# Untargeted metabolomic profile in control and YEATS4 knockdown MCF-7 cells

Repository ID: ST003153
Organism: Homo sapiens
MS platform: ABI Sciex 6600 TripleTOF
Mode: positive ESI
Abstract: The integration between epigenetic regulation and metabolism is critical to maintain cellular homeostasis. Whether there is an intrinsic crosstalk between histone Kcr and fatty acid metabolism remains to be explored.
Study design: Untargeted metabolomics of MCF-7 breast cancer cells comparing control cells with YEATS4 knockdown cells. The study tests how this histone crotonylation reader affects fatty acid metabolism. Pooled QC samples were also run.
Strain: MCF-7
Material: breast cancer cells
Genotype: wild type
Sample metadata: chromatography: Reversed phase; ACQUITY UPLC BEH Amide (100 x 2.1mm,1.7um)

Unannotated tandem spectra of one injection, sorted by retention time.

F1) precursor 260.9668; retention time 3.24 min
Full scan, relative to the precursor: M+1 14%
Strong (>20%): 59.061, 94.105, 98.975, 102.970, 157.080. Weak (<20%): 54.989, 99.988, 101.974, 135.828, 136.094, 141.023, 144.896, 146.062, 152.036, 158.028, 158.933, 162.094, 164.003.

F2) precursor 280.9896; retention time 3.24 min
Strong (>20%): 54.998, 58.079, 79.911, 80.950, 98.981, 101.061, 136.071, 149.024, 150.029, 151.033, 194.944, 198.987, 201.042, 202.050, 212.952, 228.769, 233.950, 263.197.

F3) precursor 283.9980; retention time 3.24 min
Strong (>20%): 136.066. Weak (<20%): 73.031, 98.979, 124.011, 131.038, 137.069, 150.059, 198.977, 242.993, 266.100.

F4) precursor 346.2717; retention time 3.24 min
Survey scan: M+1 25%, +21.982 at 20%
Strong (>20%): 44.050, 60.082, 69.068, 81.076, 85.028, 95.071, 98.986, 107.064, 126.115, 132.161, 134.921, 136.059, 146.006, 149.019, 156.964, 167.144, 174.998, 211.926.

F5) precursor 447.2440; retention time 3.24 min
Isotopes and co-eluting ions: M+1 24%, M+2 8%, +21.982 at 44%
Strong (>20%): 86.098. Weak (<20%): 44.052, 56.050, 71.089, 80.005, 85.102, 91.940, 99.122, 104.055, 121.109, 124.039, 146.074, 149.031, 157.138, 161.101, 174.062, 185.141, 287.157.

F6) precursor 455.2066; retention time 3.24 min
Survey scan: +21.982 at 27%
Strong (>20%): 112.053, 256.968, 312.938, 358.793. Weak (<20%): 45.034, 51.041, 63.063, 131.956, 211.160, 240.751, 249.732, 271.918, 294.051, 295.980, 296.967, 315.075, 352.881, 357.067.

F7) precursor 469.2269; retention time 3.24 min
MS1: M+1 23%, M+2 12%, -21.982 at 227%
Strong (>20%): 398.195, 469.233. Weak (<20%): 60.058, 98.021, 112.048, 121.862, 149.997, 159.047, 188.179, 205.039, 205.178, 228.112, 247.782, 274.708, 278.795, 308.936, 327.147, 341.215.

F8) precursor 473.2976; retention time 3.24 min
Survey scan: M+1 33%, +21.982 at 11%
Strong (>20%): 70.062, 183.156, 211.151, 256.973, 263.146, 469.227. Weak (<20%): 45.983, 54.925, 155.028, 159.121, 160.860, 173.784, 180.873, 192.236, 195.828, 197.821, 215.132, 217.138.

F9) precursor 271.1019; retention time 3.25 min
Strong (>20%): 41.907, 56.060, 60.021, 122.030, 136.071, 139.056, 176.964, 178.179, 179.065, 179.813, 213.213, 224.085, 224.255, 225.851, 226.105, 226.900, 227.178, 238.126.

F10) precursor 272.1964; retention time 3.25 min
Strong (>20%): 45.059, 75.025, 85.028, 85.908, 87.004, 95.092, 112.891, 136.059, 153.061, 168.014, 172.939, 173.154, 176.080, 192.121, 197.989, 226.092, 243.998, 259.743.

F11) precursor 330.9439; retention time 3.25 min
Strong (>20%): 98.988, 270.920. Weak (<20%): 82.047, 157.075, 167.134, 188.978, 230.100, 235.969, 240.876, 245.075, 272.964, 276.155, 281.232, 288.146, 288.774, 312.926, 322.916, 329.358.

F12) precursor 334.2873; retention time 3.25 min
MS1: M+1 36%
Strong (>20%): 54.950, 58.067, 60.054, 91.059, 95.051, 98.978, 106.094, 109.072, 119.084, 146.039, 147.089, 151.895, 164.800, 182.945, 210.880, 216.954, 232.959, 334.283.

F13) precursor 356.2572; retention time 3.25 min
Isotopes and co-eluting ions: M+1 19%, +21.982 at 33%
Strong (>20%): 256.973. Weak (<20%): 46.066, 85.038, 98.978, 135.120, 174.063, 181.225, 183.092, 191.074, 208.002, 212.912, 214.959, 229.891, 236.179, 247.002, 255.024, 274.984, 289.032.

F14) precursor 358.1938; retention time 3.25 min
Strong (>20%): 256.978. Weak (<20%): 85.031, 86.107, 95.089, 98.977, 137.982, 150.985, 154.939, 168.890, 170.828, 180.160, 182.159, 190.034, 196.957, 209.985, 214.961, 274.984, 341.106.

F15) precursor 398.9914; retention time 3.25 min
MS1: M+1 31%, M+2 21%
Strong (>20%): 98.977, 256.971, 340.932. Weak (<20%): 71.086, 79.044, 172.922, 180.979, 196.929, 207.852, 236.944, 246.957, 274.984, 285.785, 297.050, 308.228, 312.923, 316.951, 326.883.

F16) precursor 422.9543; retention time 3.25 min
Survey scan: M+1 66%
Strong (>20%): 43.032, 89.048, 97.072, 104.993, 128.085, 146.847, 147.015, 180.113, 180.989, 188.075, 191.175, 193.980, 234.215, 256.928, 258.962, 260.926, 282.187, 296.958.

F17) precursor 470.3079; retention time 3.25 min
Strong (>20%): 103.866, 149.816, 157.084, 190.003, 254.938, 263.815, 291.335, 291.959, 292.216, 293.813, 295.084, 295.857, 329.276, 339.916, 347.084, 380.978, 399.189, 432.685.

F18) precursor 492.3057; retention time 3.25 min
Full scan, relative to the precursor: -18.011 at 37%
Strong (>20%): 86.100, 121.048, 126.991, 140.148, 161.092, 165.065, 256.876, 274.180, 287.162, 290.149, 318.700, 324.720, 330.890, 331.760, 349.392, 358.194, 381.393, 406.335.

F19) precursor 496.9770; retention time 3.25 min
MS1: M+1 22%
Strong (>20%): 180.991, 184.076, 256.971, 338.979, 354.938, 370.888, 414.979. Weak (<20%): 162.872, 185.090, 185.777, 189.026, 191.148, 197.958, 198.956, 202.870, 208.144, 221.861, 222.053.

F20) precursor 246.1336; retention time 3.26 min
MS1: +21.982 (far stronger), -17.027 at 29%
Strong (>20%): 41.923, 44.970, 55.924, 63.046, 79.051, 84.083, 98.075, 103.057, 157.056, 163.989, 166.020, 167.208, 168.162, 170.842, 172.096, 176.047, 176.863, 217.876.

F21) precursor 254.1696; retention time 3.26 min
Strong (>20%): 136.081. Weak (<20%): 45.036, 70.067, 79.051, 79.976, 91.057, 98.060, 103.057, 106.088, 114.077, 118.085, 119.050, 123.047, 125.122, 135.074, 147.049, 165.060, 208.106.

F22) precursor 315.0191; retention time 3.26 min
Strong (>20%): 98.975, 136.084, 232.931, 254.943, 256.973. Weak (<20%): 64.007, 71.047, 112.066, 118.991, 140.014, 148.031, 198.948, 210.085, 214.963, 227.131, 251.949, 255.102, 274.264.

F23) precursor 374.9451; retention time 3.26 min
Strong (>20%): 59.063, 98.978, 220.961, 226.111, 227.907, 229.920, 232.931, 236.269, 237.069, 239.223, 240.819, 242.926, 256.978, 274.874, 303.046, 315.040, 318.655, 364.681.

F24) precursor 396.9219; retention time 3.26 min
Strong (>20%): 89.111, 100.083, 149.830, 180.985, 213.119, 252.295, 256.976, 259.222, 262.070, 262.741, 263.060, 264.023, 264.832, 270.997, 292.928, 314.933, 317.670, 337.054.

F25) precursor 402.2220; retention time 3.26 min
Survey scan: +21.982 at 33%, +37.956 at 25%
Strong (>20%): 86.100, 116.073, 229.158, 270.913. Weak (<20%): 41.037, 45.017, 48.016, 50.008, 50.957, 110.896, 251.871, 255.167, 256.969, 281.982, 317.107, 342.902, 343.144, 380.340.

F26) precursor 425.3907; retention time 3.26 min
Strong (>20%): 58.900, 72.086, 97.068, 144.107, 161.140, 179.950, 233.141, 276.258, 280.965, 309.178, 322.677, 335.034, 338.911, 345.199, 347.215, 365.369, 406.772, 408.361.

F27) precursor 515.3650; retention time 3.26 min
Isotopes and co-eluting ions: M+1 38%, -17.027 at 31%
Strong (>20%): 101.957, 143.023, 165.861, 213.082, 231.103, 270.118, 285.685, 301.292, 301.675, 326.238, 366.926, 370.856, 372.959, 401.227, 421.047, 430.297, 430.845, 470.885.

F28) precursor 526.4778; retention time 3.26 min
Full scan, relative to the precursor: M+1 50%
Strong (>20%): 100.076, 526.485. Weak (<20%): 102.883, 104.113, 125.096, 136.063, 144.109, 155.088, 161.153, 175.032, 183.118, 206.015, 207.871, 212.141, 226.147, 255.001, 410.377, 509.453.

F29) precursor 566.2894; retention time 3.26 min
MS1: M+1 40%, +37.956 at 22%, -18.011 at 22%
Strong (>20%): 51.987, 88.107, 112.016, 118.076, 120.085, 128.963, 138.937, 152.849, 157.137, 190.050, 199.936, 210.941, 212.023, 214.113, 215.241, 221.143, 262.126, 393.227.

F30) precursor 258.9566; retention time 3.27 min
Strong (>20%): 83.063, 98.975, 132.923, 140.073, 176.929. Weak (<20%): 40.964, 43.030, 66.072, 68.942, 73.101, 78.040, 78.900, 86.065, 97.038, 99.979, 100.974, 110.036, 134.999.
